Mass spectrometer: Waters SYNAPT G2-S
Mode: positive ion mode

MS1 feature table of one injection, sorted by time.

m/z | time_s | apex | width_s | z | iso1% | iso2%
733.575 | 838 | 5.9e2 | 33 | - | - | -
235.166 | 838 | 5.7e2 | 42 | - | - | -
159.061 | 838 | 5.3e2 | 74 | - | - | -
977.837 | 838 | 5.2e2 | 25 | - | - | -
109.069 | 840 | 1.8e3 | 94 | - | - | -
135.060 | 840 | 8.5e2 | 71 | - | - | -
441.329 | 840 | 8.0e2 | 52 | - | - | -
219.132 | 840 | 6.8e2 | 74 | - | - | -
176.099 | 840 | 5.5e2 | 48 | - | - | -
565.580 | 840 | 5.2e2 | 30 | - | - | -
178.104 | 842 | 1.8e3 | 82 | - | - | -
202.104 | 842 | 1.2e3 | 80 | - | - | -
712.549 | 842 | 1.1e3 | 7 | - | - | -
689.555 | 842 | 5.5e2 | 37 | - | - | -
796.646 | 844 | 3.5e3 | 17 | 1 | 50 | 19
204.120 | 844 | 1.0e3 | 101 | - | - | -
111.072 | 844 | 1.0e3 | 84 | - | - | -
152.112 | 844 | 9.5e2 | 74 | - | - | -
206.135 | 844 | 8.3e2 | 31 | - | - | -
164.112 | 844 | 7.4e2 | 35 | - | - | -
169.139 | 844 | 7.1e2 | 61 | - | - | -
570.440 | 844 | 5.9e2 | 28 | - | - | -
707.530 | 844 | 5.7e2 | 34 | - | - | -
124.080 | 847 | 5.0e3 | 106 | - | - | -
137.076 | 847 | 1.8e3 | 54 | - | - | -
167.124 | 847 | 1.3e3 | 114 | - | - | -
139.080 | 847 | 9.8e2 | 13 | - | - | -
696.673 | 847 | 7.4e2 | 26 | - | - | -
229.138 | 847 | 6.0e2 | 64 | - | - | -
233.072 | 847 | 5.7e2 | 7 | - | - | -
112.080 | 849 | 3.6e3 | 93 | - | - | -
176.088 | 849 | 1.4e3 | 86 | - | - | -
677.496 | 849 | 1.1e3 | 38 | - | - | -
113.064 | 849 | 9.3e2 | 60 | - | - | -
326.215 | 849 | 5.3e2 | 27 | - | - | -
684.600 | 849 | 5.1e2 | 33 | - | - | -
846.692 | 849 | 5.1e2 | 13 | - | - | -
666.660 | 851 | 1.2e3 | 23 | - | - | -
635.510 | 851 | 9.2e2 | 38 | 2 | 71 | -
140.112 | 851 | 8.1e2 | 36 | - | - | -
70.058 | 851 | 5.4e2 | 106 | - | - | -
931.796 | 855 | 9.4e2 | 74 | - | - | -
584.490 | 855 | 7.8e2 | 9 | - | - | -
603.545 | 855 | 6.8e2 | 27 | - | - | -
745.563 | 855 | 6.0e2 | 29 | - | - | -
635.501 | 855 | 5.7e2 | 21 | - | - | -
761.598 | 857 | 1.1e3 | 16 | - | - | -
692.523 | 857 | 8.5e2 | 21 | - | - | -
706.538 | 857 | 8.5e2 | 23 | - | - | -
722.577 | 857 | 8.2e2 | 24 | - | - | -
451.181 | 857 | 6.8e2 | 31 | - | - | -
575.117 | 857 | 6.2e2 | 25 | - | - | -
703.571 | 857 | 5.5e2 | 52 | - | - | -
733.564 | 861 | 1.2e3 | 21 | 1 | 46 | 22
666.664 | 861 | 1.1e3 | 13 | 1 | 68 | -
692.514 | 861 | 7.7e2 | 27 | 1 | 66 | -
747.578 | 861 | 7.5e2 | 21 | - | - | -
452.403 | 861 | 7.5e2 | 8 | - | - | -
458.283 | 861 | 7.3e2 | 40 | - | - | -
731.548 | 861 | 6.1e2 | 17 | - | - | -
485.313 | 861 | 5.6e2 | 42 | - | - | -
717.533 | 861 | 5.1e2 | 32 | - | - | -
505.196 | 862 | 1.9e3 | 23 | 1 | 22 | -
839.322 | 862 | 1.8e3 | 23 | - | - | -
947.773 | 862 | 1.6e3 | 23 | 1 | 61 | 31
369.302 | 862 | 1.5e3 | 6 | - | - | -
385.275 | 862 | 1.4e3 | 8 | - | - | -
677.499 | 862 | 1.4e3 | 17 | 1 | 45 | -
693.554 | 862 | 8.0e2 | 23 | - | - | -
932.801 | 862 | 6.0e2 | 53 | - | - | -
789.629 | 862 | 5.2e2 | 20 | 1 | 80 | -
136.081 | 863 | 2.2e3 | 23 | - | - | -
719.548 | 863 | 1.6e3 | 25 | - | - | -
182.185 | 863 | 1.1e3 | 32 | - | - | -
686.225 | 863 | 1.0e3 | 27 | - | - | -
258.897 | 863 | 7.0e2 | 8 | - | - | -
216.833 | 863 | 5.9e2 | 19 | - | - | -
762.602 | 863 | 5.7e2 | 36 | - | - | -
195.119 | 863 | 5.5e2 | 23 | - | - | -
522.609 | 865 | 2.7e3 | 13 | 1 | 39 | -
684.225 | 865 | 1.8e3 | 29 | - | - | -
705.535 | 865 | 1.5e3 | 21 | - | - | -
122.918 | 865 | 7.9e2 | 21 | - | - | -
663.485 | 865 | 7.1e2 | 29 | - | - | -
200.858 | 865 | 5.8e2 | 15 | - | - | -
703.519 | 865 | 5.8e2 | 21 | - | - | -
194.112 | 865 | 5.8e2 | 21 | - | - | -
469.337 | 865 | 5.6e2 | 27 | - | - | -
106.943 | 865 | 5.4e2 | 10 | - | - | -
281.050 | 865 | 5.3e2 | 21 | - | - | -
599.464 | 865 | 5.2e2 | 17 | - | - | -
691.515 | 867 | 2.1e3 | 27 | - | - | -
705.529 | 867 | 1.6e3 | 34 | - | - | -
685.226 | 867 | 1.4e3 | 34 | - | - | -
753.614 | 867 | 1.2e3 | 14 | - | - | -
105.947 | 867 | 9.0e2 | 27 | - | - | -
242.923 | 867 | 8.2e2 | 19 | - | - | -
840.324 | 867 | 7.7e2 | 57 | - | - | -
577.463 | 867 | 6.6e2 | 14 | - | - | -
752.616 | 869 | 2.9e3 | 13 | 1 | 42 | -
144.976 | 869 | 1.2e3 | 125 | - | - | -
621.392 | 869 | 8.4e2 | 15 | - | - | -
285.093 | 869 | 5.8e2 | 46 | - | - | -
230.136 | 869 | 5.2e2 | 13 | - | - | -
338.343 | 871 | 3.8e3 | 11 | 1 | 25 | -
301.076 | 871 | 7.3e2 | 29 | - | - | -
122.957 | 874 | 1.6e3 | 18 | - | - | -
248.860 | 874 | 1.5e3 | 9 | - | - | -
98.954 | 876 | 4.0e4 | 9 | - | - | -
139.982 | 876 | 2.5e4 | 9 | 1 | 7 | 38
100.950 | 876 | 1.3e4 | 9 | - | - | -
232.887 | 876 | 9.3e3 | 6 | - | - | -
124.958 | 876 | 5.9e3 | 9 | - | - | -
115.957 | 876 | 4.2e3 | 9 | - | - | -
99.961 | 876 | 2.8e3 | 11 | - | - | -
90.500 | 876 | 2.7e3 | 9 | - | - | -
126.953 | 876 | 2.4e3 | 9 | - | - | -
165.985 | 876 | 2.3e3 | 11 | - | - | -
102.947 | 876 | 2.0e3 | 11 | - | - | -
453.794 | 876 | 1.7e3 | 9 | - | - | -
99.505 | 876 | 1.7e3 | 11 | - | - | -
143.953 | 876 | 1.5e3 | 13 | - | - | -
69.986 | 876 | 1.5e3 | 6 | - | - | -
117.953 | 876 | 1.4e3 | 11 | - | - | -
110.002 | 876 | 1.4e3 | 6 | - | - | -
91.497 | 876 | 1.3e3 | 9 | - | - | -
101.958 | 876 | 1.2e3 | 9 | - | - | -
78.992 | 876 | 1.2e3 | 11 | - | - | -
143.975 | 876 | 1.1e3 | 13 | - | - | -
243.882 | 876 | 1.0e3 | 15 | - | - | -
167.981 | 876 | 1.0e3 | 6 | - | - | -
87.997 | 876 | 8.3e2 | 9 | - | - | -
96.964 | 876 | 7.1e2 | 8 | - | - | -
142.984 | 876 | 6.9e2 | 8 | - | - | -
104.947 | 876 | 6.8e2 | 11 | - | - | -
145.949 | 876 | 6.8e2 | 13 | - | - | -
247.863 | 876 | 5.9e2 | 8 | - | - | -
84.952 | 878 | 1.8e4 | 8 | - | - | -
230.887 | 878 | 4.0e3 | 8 | - | - | -
184.880 | 878 | 3.1e3 | 13 | - | - | -
125.980 | 878 | 3.1e3 | 6 | - | - | -
234.882 | 878 | 3.0e3 | 6 | - | - | -
156.884 | 878 | 1.7e3 | 6 | - | - | -
140.990 | 878 | 1.5e3 | 13 | - | - | -
186.997 | 878 | 1.3e3 | 6 | - | - | -
197.912 | 878 | 8.5e2 | 12 | - | - | -
140.955 | 878 | 8.4e2 | 8 | - | - | -
112.960 | 878 | 7.0e2 | 8 | - | - | -
225.907 | 878 | 6.3e2 | 8 | - | - | -
125.965 | 878 | 6.3e2 | 8 | - | - | -
161.006 | 878 | 5.6e2 | 6 | - | - | -
92.960 | 880 | 7.8e2 | 8 | - | - | -
109.963 | 884 | 5.5e2 | 12 | - | - | -
133.922 | 892 | 7.4e2 | 11 | - | - | -
